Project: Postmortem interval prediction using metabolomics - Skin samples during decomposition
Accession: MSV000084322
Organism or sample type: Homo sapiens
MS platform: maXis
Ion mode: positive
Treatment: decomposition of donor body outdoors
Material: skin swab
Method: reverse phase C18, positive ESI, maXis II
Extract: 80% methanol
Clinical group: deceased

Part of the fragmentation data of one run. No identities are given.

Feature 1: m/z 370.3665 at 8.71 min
123.1204 [148] 135.1196 [195] 147.1097 [189] 159.1125 [92] 167.1636 [106] 277.2130 [133] 308.2663 [145] 352.2804 [157] 368.2652 [74] 368.3250 [98] 368.3905 [98] 368.4175 [118] 370.3611 [999]

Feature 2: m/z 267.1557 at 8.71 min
226.1810 [104] 228.2242 [83] 248.2072 [71] 265.2488 [85] 267.1544 [999]

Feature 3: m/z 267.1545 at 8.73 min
91.8956 [59] 165.1671 [76] 206.1219 [91] 249.1354 [248] 267.1575 [999]

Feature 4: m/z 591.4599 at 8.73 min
107.0923 [146] 125.0995 [121] 134.0852 [121] 163.1019 [105] 170.1134 [158] 172.1505 [160] 190.1376 [125] 195.1407 [144] 221.1771 [139] 276.1785 [111] 276.2191 [113] 291.2128 [136] 293.2162 [136] 297.2466 [144] 327.3190 [115] 333.1776 [121] 334.2213 [119] 335.1848 [166] 355.0327 [117] 589.3471 [212] 589.4130 [150] 591.4578 [999]

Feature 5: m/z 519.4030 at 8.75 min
115.0749 [74] 153.0909 [47] 193.0809 [43] 223.1325 [48] 230.9335 [43] 234.1201 [49] 261.1452 [65] 263.2183 [47] 295.2371 [58] 298.2264 [54] 319.2189 [202] 389.2514 [44] 389.3342 [44] 441.3811 [91] 481.3479 [71] 501.3875 [54] 503.3905 [54] 516.4077 [48] 517.2733 [44] 517.3491 [41] 517.3854 [126] 519.4030 [999]

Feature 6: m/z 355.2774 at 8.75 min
162.9883 [52] 174.1319 [60] 189.0235 [39] 202.1711 [43] 278.0219 [39] 284.3067 [52] 353.1885 [47] 353.3744 [38] 355.2798 [999]

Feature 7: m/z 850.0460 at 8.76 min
95.0415 [84] 177.0910 [77] 215.1417 [85] 231.1830 [80] 273.1512 [78] 403.2990 [94] 407.3374 [105] 459.3163 [100] 505.3210 [120] 543.9591 [204] 553.4241 [81] 645.3866 [87] 675.9807 [250] 686.5494 [84] 807.9970 [999] 809.0082 [144] 809.0336 [135] 809.9875 [85] 846.6058 [88] 847.4791 [131] 847.5798 [192] 847.6168 [204]

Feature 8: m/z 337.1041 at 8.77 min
99.0424 [36] 109.1060 [35] 114.0937 [29] 151.0993 [37] 151.1284 [25] 189.1654 [25] 201.9675 [31] 202.1598 [19] 254.8629 [25] 257.0973 [27] 281.0424 [29] 287.8560 [10] 296.8637 [14] 303.2737 [11] 314.1356 [17] 321.2930 [21] 323.2285 [13] 332.1576 [18] 333.1243 [28] 335.1663 [16] 335.1987 [20] 337.0992 [999]

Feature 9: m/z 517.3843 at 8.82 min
93.0668 [121] 109.0673 [87] 163.0716 [110] 163.1419 [65] 233.0803 [78] 233.1192 [578] 234.1053 [70] 235.1247 [302] 245.1672 [96] 247.1489 [126] 252.1317 [63] 267.1626 [134] 321.2738 [166] 333.2965 [65] 334.2293 [119] 355.2964 [72] 471.3991 [63] 497.4776 [101] 501.3850 [69] 515.4102 [98] 515.5323 [63] 517.3771 [999]

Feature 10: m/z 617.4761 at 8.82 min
171.1266 [51] 179.0041 [50] 195.0869 [60] 207.1167 [49] 221.1187 [50] 259.1659 [50] 295.2132 [45] 307.1512 [53] 316.1646 [53] 319.1771 [77] 319.2259 [110] 321.2475 [98] 335.2213 [165] 336.3987 [58] 337.2428 [62] 560.4561 [46] 599.4250 [73] 614.4496 [63] 614.4727 [71] 615.3278 [46] 615.4590 [194] 617.4753 [999]

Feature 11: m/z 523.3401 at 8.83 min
86.0671 [30] 157.1025 [31] 164.1344 [27] 177.1644 [26] 181.1249 [36] 187.1474 [31] 194.1588 [26] 210.1107 [33] 221.1299 [46] 224.2105 [31] 239.1070 [36] 245.2389 [36] 251.1584 [23] 277.1815 [23] 302.2013 [23] 391.3416 [27] 464.3972 [22] 467.3463 [28] 520.3881 [44] 521.3588 [37] 521.4106 [120] 523.3386 [999]

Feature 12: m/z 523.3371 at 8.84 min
171.1285 [19] 209.2548 [13] 211.1973 [13] 215.1752 [14] 226.1682 [15] 227.1273 [15] 243.0771 [17] 257.1737 [16] 262.1097 [14] 264.1934 [15] 291.1684 [13] 322.2042 [16] 323.2465 [14] 325.1918 [18] 464.3891 [22] 505.4254 [15] 508.3777 [16] 520.3521 [17] 520.4091 [23] 521.2906 [30] 521.4223 [37] 523.3363 [999]

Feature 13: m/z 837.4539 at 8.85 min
113.0659 [235] 159.1202 [189] 203.1339 [209] 215.1385 [215] 289.1313 [189] 337.1027 [876] 337.1388 [218] 365.1310 [315] 365.2007 [186] 498.2991 [189] 520.4053 [192] 523.2789 [243] 523.3337 [999] 524.3325 [435] 525.3530 [364] 532.1205 [220] 555.3859 [200] 622.3922 [192] 834.5818 [269] 835.4810 [298] 835.5991 [255] 835.9058 [258]

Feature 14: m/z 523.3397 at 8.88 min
143.0767 [115] 163.0724 [104] 171.1405 [149] 203.1554 [84] 239.1668 [88] 248.1799 [121] 268.3125 [135] 269.1802 [106] 271.1268 [117] 273.0887 [102] 277.2088 [90] 288.1862 [100] 323.2247 [88] 329.1931 [104] 423.3402 [84] 485.3494 [84] 497.3828 [90] 503.4518 [86] 507.4029 [147] 520.4028 [127] 521.4189 [141] 523.3456 [999]

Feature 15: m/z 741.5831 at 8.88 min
99.0774 [33] 115.0781 [32] 175.1375 [46] 191.0320 [28] 205.0850 [27] 218.2011 [29] 283.1418 [27] 307.1171 [27] 321.1216 [27] 349.2549 [39] 396.3335 [31] 441.3230 [34] 444.3281 [34] 485.2868 [38] 491.3027 [32] 687.4703 [29] 737.5409 [34] 738.5636 [36] 739.2639 [28] 739.4507 [42] 739.5598 [421] 741.5807 [999]

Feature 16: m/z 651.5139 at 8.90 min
93.0719 [107] 164.1613 [110] 259.1173 [84] 259.2124 [77] 275.2008 [79] 293.1189 [76] 293.2078 [136] 295.1078 [79] 322.2398 [70] 335.2152 [209] 337.0273 [95] 337.0967 [999] 338.1035 [140] 339.2905 [130] 411.3672 [119] 433.3326 [70] 617.5028 [73] 633.4979 [100] 648.4648 [180] 649.4349 [222] 649.4916 [271] 651.5159 [933]

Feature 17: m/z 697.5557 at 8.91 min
101.0971 [96] 185.1445 [55] 186.1314 [40] 228.1395 [40] 293.0479 [46] 295.1844 [57] 323.2141 [47] 325.2408 [49] 363.8893 [44] 392.3110 [55] 409.2575 [43] 447.2924 [51] 457.3221 [42] 493.8132 [41] 654.4218 [46] 694.5317 [57] 695.2946 [49] 695.3243 [41] 695.3796 [61] 695.4706 [223] 695.5475 [610] 697.5486 [999]

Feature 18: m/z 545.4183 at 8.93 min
195.0793 [577] 213.1575 [600] 250.2585 [455] 261.1169 [866] 261.1469 [744] 264.1980 [500] 265.2060 [455] 266.1151 [478] 269.2283 [489] 281.2351 [511] 290.2144 [999] 317.2054 [455] 337.1070 [533] 370.2507 [633] 445.3589 [455] 447.3754 [478] 491.3588 [455] 503.4202 [577] 509.4630 [444] 523.0536 [433] 543.3778 [655] 543.4058 [866]

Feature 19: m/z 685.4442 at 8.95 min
113.0989 [64] 115.0785 [75] 153.0858 [85] 157.0987 [50] 175.1329 [99] 189.1031 [66] 233.1805 [79] 261.0816 [61] 289.1477 [54] 291.2101 [62] 294.2109 [66] 401.2316 [72] 411.3665 [92] 413.3551 [53] 542.4116 [71] 597.9263 [53] 641.9919 [51] 682.5148 [145] 683.4714 [78] 683.5150 [129] 683.5699 [123] 685.4366 [999]

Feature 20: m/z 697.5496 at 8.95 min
117.0851 [45] 163.1466 [35] 244.1453 [29] 264.2590 [46] 273.1100 [34] 275.1580 [34] 292.2067 [33] 313.2623 [34] 365.1483 [37] 371.2808 [36] 381.3060 [42] 441.3062 [44] 447.2789 [36] 539.3864 [35] 671.4129 [41] 677.2609 [37] 693.3382 [40] 694.5091 [37] 695.3737 [38] 695.4132 [61] 695.5313 [545] 697.5585 [999]

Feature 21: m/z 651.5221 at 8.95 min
151.0938 [57] 184.1195 [59] 194.1267 [57] 235.1696 [50] 241.1523 [71] 245.1656 [62] 249.2159 [51] 272.1561 [61] 283.1887 [60] 307.2285 [60] 337.1084 [999] 338.1085 [241] 340.2934 [64] 355.2892 [84] 365.1384 [75] 366.2178 [67] 368.1957 [54] 426.3175 [62] 439.3319 [54] 648.4827 [103] 649.4842 [170] 651.5142 [827]

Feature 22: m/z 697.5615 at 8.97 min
99.0917 [43] 161.1368 [38] 259.2196 [70] 261.1167 [43] 297.2133 [40] 301.2107 [46] 304.1454 [42] 413.2509 [70] 445.2700 [52] 445.4964 [60] 484.3779 [48] 496.3167 [64] 499.3148 [54] 535.3963 [44] 553.4067 [104] 631.4753 [46] 668.3766 [39] 694.4724 [49] 694.5269 [67] 695.4370 [89] 695.5400 [563] 697.5606 [999]

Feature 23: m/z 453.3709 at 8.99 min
95.0777 [55] 135.1212 [44] 139.0134 [44] 181.1205 [53] 189.1619 [143] 191.1814 [55] 192.1749 [56] 193.1979 [105] 203.1784 [176] 204.1747 [66] 214.1593 [52] 215.1616 [45] 225.2125 [47] 243.1952 [173] 263.1897 [118] 263.2100 [52] 302.2030 [49] 323.2778 [52] 393.3459 [167] 433.3915 [57] 451.4052 [46] 453.3672 [999]

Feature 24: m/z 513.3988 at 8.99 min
125.0997 [258] 163.1232 [269] 179.1386 [269] 187.1501 [370] 189.1378 [322] 189.1630 [821] 191.1832 [875] 192.1783 [703] 203.1823 [553] 204.1796 [693] 223.1706 [290] 247.1782 [263] 257.2180 [317] 263.2037 [999] 283.2550 [258] 287.2325 [274] 372.2860 [322] 453.3674 [537] 453.3957 [467] 510.4477 [354] 511.4032 [698] 511.4346 [467]

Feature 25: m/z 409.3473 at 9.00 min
84.0887 [251] 97.1091 [251] 109.0839 [394] 109.1048 [282] 127.1530 [230] 140.0562 [230] 151.0781 [195] 161.1263 [440] 162.1160 [277] 191.1761 [256] 204.1582 [215] 217.1998 [425] 219.2112 [179] 225.1326 [251] 250.1770 [261] 257.1740 [400] 275.2859 [225] 390.2476 [251] 390.2755 [195] 407.3362 [353] 407.3764 [999] 409.3531 [876]

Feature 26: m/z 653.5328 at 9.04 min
107.0826 [63] 165.0845 [77] 165.1305 [76] 207.0949 [71] 223.1677 [82] 247.2484 [68] 268.1585 [86] 309.1586 [61] 337.0612 [184] 337.0981 [999] 338.1029 [327] 339.2750 [129] 340.3099 [75] 379.2433 [61] 397.3354 [109] 401.2324 [131] 411.3518 [253] 509.3766 [76] 586.4027 [68] 651.3678 [86] 651.5261 [658] 653.5264 [734]

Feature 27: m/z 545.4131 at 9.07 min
105.0343 [267] 127.1484 [267] 164.1239 [226] 167.1136 [295] 179.1123 [474] 188.1442 [221] 189.1116 [249] 202.0528 [230] 209.1398 [378] 221.1318 [198] 241.1162 [239] 261.1583 [276] 261.1767 [226] 267.1748 [249] 279.2351 [428] 285.8065 [239] 319.1383 [318] 319.2254 [792] 526.3820 [304] 543.3290 [437] 543.4047 [483] 545.4127 [999]

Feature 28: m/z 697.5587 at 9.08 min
115.0718 [93] 135.1185 [65] 175.1265 [71] 207.1285 [77] 223.1465 [76] 234.1710 [63] 323.2934 [60] 353.2248 [64] 409.2252 [81] 411.3604 [61] 413.1994 [53] 414.2787 [124] 417.2251 [95] 418.2877 [58] 431.1077 [60] 447.2916 [82] 555.3640 [53] 641.4386 [57] 670.9501 [79] 679.4016 [60] 695.5499 [305] 697.5541 [999]

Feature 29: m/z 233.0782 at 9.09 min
233.0380 [241] 233.0791 [999] 233.1452 [216]

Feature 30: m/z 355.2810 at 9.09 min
111.8568 [233] 187.1115 [178] 217.2114 [547] 218.1502 [999] 253.1472 [725] 338.2843 [493] 353.1978 [287] 353.2513 [479]

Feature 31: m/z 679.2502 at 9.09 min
153.0915 [44] 163.0653 [46] 192.1132 [45] 195.1327 [52] 199.1739 [46] 201.1679 [48] 207.0997 [46] 257.1396 [51] 259.0840 [59] 266.1028 [58] 305.2334 [81] 310.1725 [48] 337.1005 [231] 338.0717 [54] 338.1037 [47] 365.1261 [999] 366.1266 [94] 675.4865 [51] 675.5338 [70] 676.5110 [85] 677.5075 [149] 677.5897 [64]

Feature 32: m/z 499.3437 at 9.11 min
111.1150 [44] 167.0760 [19] 167.1475 [23] 180.1703 [15] 209.1784 [20] 219.1882 [15] 231.2156 [17] 263.1270 [22] 263.2420 [18] 298.2472 [26] 311.2545 [18] 328.2610 [17] 350.3894 [20] 419.3464 [19] 419.4512 [18] 468.2353 [17] 496.4129 [76] 497.1833 [30] 497.3293 [21] 497.3764 [20] 497.4008 [30] 499.3380 [999]

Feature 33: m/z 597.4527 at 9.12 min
195.0916 [461] 231.2137 [237] 245.2291 [305] 266.2516 [237] 279.2206 [333] 279.2425 [257] 283.1308 [237] 295.1791 [522] 317.1671 [999] 317.2094 [566] 319.1919 [341] 319.2186 [413] 326.3128 [237] 327.3304 [249] 356.2216 [273] 411.3427 [285] 411.3692 [365] 412.3485 [261] 423.3573 [899] 424.3654 [385] 595.4162 [289] 595.4641 [413]

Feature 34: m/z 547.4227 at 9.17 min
156.0979 [218] 163.1448 [331] 168.1183 [213] 171.1369 [173] 225.1533 [195] 261.1404 [999] 262.1586 [254] 277.2095 [254] 278.1934 [200] 279.1898 [291] 287.2569 [309] 289.1733 [195] 291.1851 [422] 292.1942 [218] 295.2322 [204] 307.1282 [173] 337.0980 [799] 529.4050 [250] 532.4375 [241] 545.2977 [390] 545.4074 [781] 545.4510 [191]

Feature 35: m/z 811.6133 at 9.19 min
184.0967 [34] 189.0915 [25] 210.1306 [27] 230.1420 [26] 264.2650 [229] 282.2750 [25] 291.1510 [26] 307.2712 [70] 309.2669 [30] 344.1691 [29] 369.2552 [27] 503.3328 [25] 612.5884 [35] 630.6194 [68] 729.9490 [26] 792.6429 [46] 792.6805 [77] 808.6055 [41] 809.4830 [34] 809.5721 [163] 809.6047 [157] 811.6222 [999]

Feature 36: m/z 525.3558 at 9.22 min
183.1417 [142] 200.1068 [108] 223.1633 [79] 226.1650 [97] 239.1412 [111] 243.1338 [167] 252.2022 [201] 279.2402 [173] 281.2314 [162] 324.2750 [77] 427.4214 [97] 461.3622 [201] 472.3729 [111] 484.3294 [85] 485.0863 [74] 504.4424 [142] 505.4685 [216] 506.3034 [102] 507.4555 [79] 522.4434 [148] 523.4498 [88] 525.3527 [999]

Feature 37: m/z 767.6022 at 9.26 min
87.0468 [23] 113.0698 [28] 147.1168 [24] 197.1749 [22] 231.1944 [23] 278.2496 [29] 283.2650 [30] 311.2586 [21] 339.2964 [24] 340.2157 [28] 343.1182 [22] 363.2119 [23] 411.3653 [44] 412.3921 [23] 483.4157 [30] 763.5640 [30] 764.5697 [26] 764.6492 [30] 765.1970 [33] 765.4788 [65] 765.5899 [369] 767.5967 [999]

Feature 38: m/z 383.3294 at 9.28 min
107.0438 [109] 157.0966 [126] 161.0870 [109] 163.1021 [68] 163.1343 [66] 187.1441 [95] 199.1433 [72] 240.1887 [78] 261.2237 [80] 358.2078 [78] 366.3174 [35] 366.3651 [89] 367.2112 [43] 367.3216 [66] 367.3853 [78] 381.2527 [111] 381.3320 [68] 383.3319 [999]

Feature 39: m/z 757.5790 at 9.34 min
121.0694 [37] 157.1111 [33] 173.1484 [31] 189.1659 [29] 231.0349 [35] 262.2466 [32] 293.2267 [35] 297.2213 [28] 305.1501 [29] 323.2539 [43] 327.2275 [34] 397.3760 [33] 445.2079 [28] 456.2988 [39] 583.3771 [40] 754.4516 [28] 754.5300 [65] 754.5963 [79] 754.6307 [49] 755.5414 [141] 755.5865 [116] 757.5798 [999]

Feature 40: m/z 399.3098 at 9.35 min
99.1010 [138] 173.0913 [236] 234.1933 [121] 249.1876 [216] 269.2014 [98] 283.1817 [115] 299.1438 [147] 310.2864 [75] 345.0999 [153] 381.3524 [72] 397.2890 [127] 397.3302 [115] 399.3077 [999]

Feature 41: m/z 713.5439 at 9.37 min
117.0937 [67] 125.1288 [43] 139.1558 [46] 156.1391 [35] 207.0505 [33] 215.1752 [45] 245.2225 [43] 283.1582 [40] 367.4266 [35] 393.2745 [33] 407.2657 [40] 419.3017 [50] 488.4087 [38] 521.4250 [41] 563.3703 [49] 577.3372 [39] 600.5524 [33] 710.5534 [127] 711.4614 [123] 711.5176 [139] 711.5693 [138] 713.5520 [999]

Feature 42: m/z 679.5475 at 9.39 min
109.0968 [21] 133.0808 [37] 143.1080 [22] 175.1535 [25] 243.1006 [43] 249.1422 [26] 258.2018 [22] 266.1025 [21] 333.1743 [22] 337.0534 [22] 337.0981 [219] 337.2450 [24] 338.0980 [55] 339.1071 [21] 365.0704 [52] 365.1349 [471] 366.0909 [24] 366.1347 [118] 676.5320 [31] 677.3597 [27] 677.5194 [424] 679.5451 [999]

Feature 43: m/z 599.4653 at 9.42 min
110.1022 [17] 141.0936 [18] 285.2116 [21] 299.2253 [18] 307.2643 [25] 309.1267 [20] 317.1547 [20] 317.2110 [91] 318.2105 [41] 319.1867 [18] 319.2270 [36] 365.1224 [20] 411.3537 [28] 415.3600 [18] 429.3701 [20] 518.4344 [18] 548.4375 [19] 596.3879 [25] 597.4296 [21] 597.4901 [24] 597.5099 [21] 599.4595 [999]

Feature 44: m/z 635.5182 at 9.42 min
96.0888 [62] 125.1274 [59] 191.1886 [70] 218.1991 [62] 231.1949 [66] 278.2200 [92] 297.2284 [59] 307.2661 [122] 337.0996 [75] 339.2949 [78] 351.2468 [113] 359.3429 [66] 411.3419 [199] 411.3715 [185] 412.3557 [69] 414.3544 [61] 549.5756 [65] 615.4962 [185] 633.4116 [145] 633.4441 [111] 633.5040 [454] 635.5105 [999]

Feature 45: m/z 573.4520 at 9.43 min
117.0877 [103] 173.1239 [118] 189.1145 [132] 197.0661 [147] 199.1399 [124] 213.1773 [122] 265.2513 [109] 277.2274 [151] 289.1775 [118] 290.2046 [147] 291.1907 [136] 291.2204 [147] 295.2271 [114] 297.2329 [118] 317.2035 [206] 318.2212 [114] 319.1786 [126] 319.2197 [252] 337.1081 [157] 339.1089 [105] 555.2968 [120] 573.4504 [999]

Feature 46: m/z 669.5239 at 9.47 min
91.0444 [14] 116.0697 [14] 189.1724 [22] 207.1282 [14] 226.1844 [14] 228.1955 [19] 244.1325 [13] 265.2116 [12] 287.0630 [15] 295.2022 [14] 302.2424 [20] 333.3016 [12] 386.2918 [18] 428.3355 [16] 444.2597 [13] 525.2554 [13] 622.4946 [13] 666.5400 [14] 667.4299 [35] 667.4987 [44] 667.5297 [39] 669.5235 [999]

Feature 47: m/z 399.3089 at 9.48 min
93.0755 [112] 149.0076 [59] 261.1974 [51] 261.2576 [91] 337.0559 [54] 379.2594 [98] 381.7260 [40] 397.2710 [94] 397.3460 [999] 399.3037 [661]

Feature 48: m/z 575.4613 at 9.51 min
121.1013 [13] 132.0977 [12] 159.0730 [14] 190.1115 [13] 195.1432 [29] 213.1506 [17] 261.1209 [18] 265.2515 [15] 267.2614 [13] 277.2162 [33] 278.2051 [15] 278.2352 [13] 295.1719 [14] 295.2302 [54] 297.2375 [29] 319.2214 [175] 320.2255 [46] 365.1285 [20] 573.4001 [12] 573.4448 [29] 573.5050 [14] 575.4622 [999]

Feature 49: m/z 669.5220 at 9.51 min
99.0781 [16] 114.0543 [18] 163.1238 [15] 167.1246 [16] 215.0685 [14] 244.1933 [14] 259.1350 [15] 286.1318 [14] 303.1427 [14] 313.2083 [14] 339.2971 [14] 353.3196 [18] 385.2769 [15] 444.3371 [15] 469.3582 [33] 470.3048 [14] 487.3121 [15] 501.3801 [16] 665.5545 [17] 666.5363 [34] 667.4840 [27] 669.5246 [999]

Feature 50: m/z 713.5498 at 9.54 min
99.0799 [24] 157.1241 [26] 194.1608 [26] 195.1478 [24] 227.1750 [37] 233.1765 [32] 255.1367 [25] 281.1398 [26] 293.2141 [31] 302.2144 [37] 345.1821 [26] 355.2859 [25] 424.3286 [25] 485.3598 [24] 486.3174 [29] 709.6127 [28] 710.5112 [30] 710.6012 [26] 711.4564 [30] 711.5256 [70] 711.5739 [70] 713.5529 [999]

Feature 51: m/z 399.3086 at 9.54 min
116.5766 [60] 191.0033 [144] 397.3369 [95] 399.3094 [999]

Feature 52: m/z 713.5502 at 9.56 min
132.1013 [23] 199.1374 [35] 219.1813 [21] 225.1496 [21] 265.0008 [27] 270.1538 [27] 334.1413 [25] 353.2921 [27] 389.2434 [45] 399.2644 [31] 411.3563 [31] 465.3617 [25] 485.3460 [36] 561.3631 [25] 674.3064 [22] 699.4850 [23] 709.5851 [26] 710.5688 [32] 711.4791 [50] 711.5242 [67] 711.5757 [55] 713.5473 [999]

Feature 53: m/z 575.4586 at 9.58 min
107.0775 [22] 183.1345 [21] 212.1246 [20] 225.2161 [19] 227.1936 [54] 262.2589 [22] 265.2159 [21] 277.2127 [20] 297.2429 [30] 303.2084 [22] 306.2050 [22] 319.2204 [138] 320.2453 [26] 337.1121 [20] 366.1411 [32] 390.2339 [19] 401.2444 [21] 523.3948 [20] 572.4033 [23] 572.5523 [28] 573.4440 [26] 575.4620 [999]

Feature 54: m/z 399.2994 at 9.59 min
105.0746 [379] 147.1100 [481] 149.1243 [573] 157.1236 [148] 177.1178 [629] 191.1461 [629] 201.1580 [999] 205.1517 [315] 242.1335 [185] 271.2105 [315] 273.2240 [370] 297.2513 [287] 301.2213 [573] 303.3182 [481] 321.1876 [268] 362.2454 [444] 380.2399 [102] 380.2962 [398] 381.3352 [324] 397.3917 [333]

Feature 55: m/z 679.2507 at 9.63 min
110.0994 [65] 227.1891 [47] 337.0405 [63] 337.1058 [528] 338.1186 [160] 365.0384 [44] 365.1366 [999] 366.1414 [292] 367.1184 [44] 399.2474 [66] 613.4530 [47] 675.4872 [53] 675.5656 [41] 677.4074 [64] 677.5278 [297]

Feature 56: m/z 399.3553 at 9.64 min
119.0894 [770] 142.1579 [770] 171.0783 [999] 219.1572 [957] 265.1454 [749] 274.0187 [895] 397.3206 [520]

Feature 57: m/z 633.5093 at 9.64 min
119.0836 [109] 192.1652 [97] 207.1384 [107] 239.1370 [92] 293.1407 [97] 315.1819 [115] 317.1764 [143] 319.2259 [232] 321.1155 [89] 339.2816 [91] 348.1698 [122] 353.2610 [124] 354.2730 [112] 379.2187 [115] 485.2252 [92] 617.5278 [186] 618.5140 [122] 630.4637 [91] 631.3390 [92] 631.4138 [124] 631.4886 [587] 633.5063 [999]

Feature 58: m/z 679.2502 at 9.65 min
233.1200 [49] 239.1826 [55] 243.0864 [64] 306.1924 [49] 307.2590 [48] 335.1673 [72] 335.2300 [47] 337.1017 [569] 338.0445 [48] 338.1102 [227] 354.1819 [49] 363.1509 [54] 365.0359 [52] 365.1321 [999] 366.1380 [262] 395.2668 [49] 399.2688 [47] 449.2994 [53] 638.4633 [51] 677.2991 [73] 677.4337 [53] 677.5107 [124]

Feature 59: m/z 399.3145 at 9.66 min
123.0818 [234] 134.0892 [89] 233.0111 [133] 256.0771 [139] 329.2124 [54] 361.2376 [152] 397.0779 [57] 397.2982 [117] 399.3128 [999]

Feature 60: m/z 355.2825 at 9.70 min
99.0495 [61] 162.9338 [45] 194.1708 [33] 222.0275 [82] 227.9761 [58] 310.2166 [54] 329.0361 [89] 353.2066 [64] 355.2831 [999]

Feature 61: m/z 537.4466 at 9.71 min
81.0689 [24] 208.1333 [13] 215.7974 [18] 251.1139 [16] 275.1983 [13] 282.2567 [19] 298.8708 [17] 309.1051 [11] 318.7747 [20] 337.0851 [15] 352.3108 [20] 365.1382 [13] 465.2669 [16] 489.7716 [17] 489.7990 [12] 495.3268 [11] 498.3056 [18] 518.4507 [11] 520.4820 [12] 520.5168 [10] 535.4655 [14] 537.4460 [999]

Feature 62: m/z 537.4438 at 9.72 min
97.1072 [19] 151.0990 [23] 184.1340 [18] 225.1137 [17] 227.2051 [19] 237.1852 [19] 237.2086 [17] 239.2612 [15] 255.1952 [14] 281.2339 [18] 282.2762 [17] 340.1428 [16] 381.8015 [23] 432.0890 [17] 443.2925 [17] 489.7908 [25] 490.8128 [15] 495.3335 [17] 496.8138 [19] 535.3730 [24] 535.4509 [33] 537.4449 [999]

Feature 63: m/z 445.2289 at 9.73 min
163.0600 [197] 267.0186 [125] 293.1685 [185] 305.6775 [145] 389.1461 [193] 443.1177 [153] 443.2099 [117] 443.2686 [222] 443.3372 [741] 445.2265 [999]
